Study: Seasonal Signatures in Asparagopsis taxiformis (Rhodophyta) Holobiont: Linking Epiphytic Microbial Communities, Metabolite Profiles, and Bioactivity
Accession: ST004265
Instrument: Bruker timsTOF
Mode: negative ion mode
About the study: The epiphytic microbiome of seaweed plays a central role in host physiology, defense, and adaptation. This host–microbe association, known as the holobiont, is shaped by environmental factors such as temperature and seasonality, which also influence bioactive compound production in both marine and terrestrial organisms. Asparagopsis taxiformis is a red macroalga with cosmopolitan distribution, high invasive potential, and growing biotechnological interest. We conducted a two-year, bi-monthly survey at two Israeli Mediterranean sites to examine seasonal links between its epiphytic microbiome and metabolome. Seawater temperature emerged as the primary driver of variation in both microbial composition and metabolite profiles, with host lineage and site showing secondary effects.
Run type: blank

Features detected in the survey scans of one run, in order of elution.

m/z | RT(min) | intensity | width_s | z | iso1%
528.8039 | 5.97 | 1.4e3 | 21 | - | -
520.8161 | 5.99 | 1.4e3 | 31 | - | -
478.8275 | 6.03 | 1.5e3 | 26 | - | -
436.8395 | 6.04 | 1.5e3 | 38 | - | -
308.8857 | 6.04 | 1.2e3 | 9 | - | -
373.8856 | 6.04 | 1.2e3 | 15 | - | -
164.9785 | 6.08 | 1.4e3 | 14 | - | -
368.8847 | 6.09 | 1.3e3 | 25 | - | -
629.7861 | 6.11 | 1.1e3 | 13 | - | -
410.8262 | 6.15 | 1.3e3 | 12 | - | -
559.8162 | 6.15 | 1.1e3 | 9 | - | -
579.8125 | 6.20 | 1.5e3 | 25 | - | -
503.8251 | 6.42 | 1.4e3 | 18 | - | -
559.8156 | 6.42 | 1.0e3 | 7 | - | -
474.8482 | 6.44 | 1.3e3 | 33 | - | -
405.8482 | 6.44 | 1.2e3 | 7 | - | -
142.9962 | 6.46 | 1.3e3 | 11 | - | -
584.7913 | 6.52 | 1.1e3 | 12 | - | -
160.9498 | 6.57 | 1.4e3 | 25 | - | -
116.9603 | 6.59 | 1.4e3 | 7 | - | -
145.9711 | 6.59 | 1.3e3 | 13 | - | -
473.2828 | 6.60 | 1.4e3 | 6 | - | -
580.8129 | 6.66 | 1.3e3 | 12 | - | -
640.7809 | 6.68 | 1.2e3 | 13 | - | -
144.9653 | 6.73 | 1.4e3 | 15 | - | -
269.2128 | 6.82 | 1.4e3 | 11 | - | -
156.9432 | 6.84 | 1.3e3 | 6 | - | -
450.8310 | 6.99 | 1.5e3 | 9 | - | -
450.8389 | 7.13 | 1.5e3 | 13 | - | -
144.9654 | 7.24 | 1.2e3 | 16 | - | -
368.8846 | 7.35 | 1.3e3 | 29 | - | -
474.8484 | 7.37 | 1.4e3 | 18 | - | -
116.9609 | 7.44 | 1.1e3 | 7 | - | -
540.8182 | 7.46 | 1.4e3 | 13 | - | -
450.8314 | 7.56 | 1.3e3 | 6 | - | -
368.8849 | 7.58 | 1.3e3 | 5 | - | -
405.1569 | 7.60 | 1.2e3 | 10 | - | -
489.2698 | 7.67 | 1.3e3 | 6 | - | -
144.9652 | 7.79 | 1.5e3 | 76 | - | -
251.2020 | 7.79 | 1.4e3 | 6 | - | -
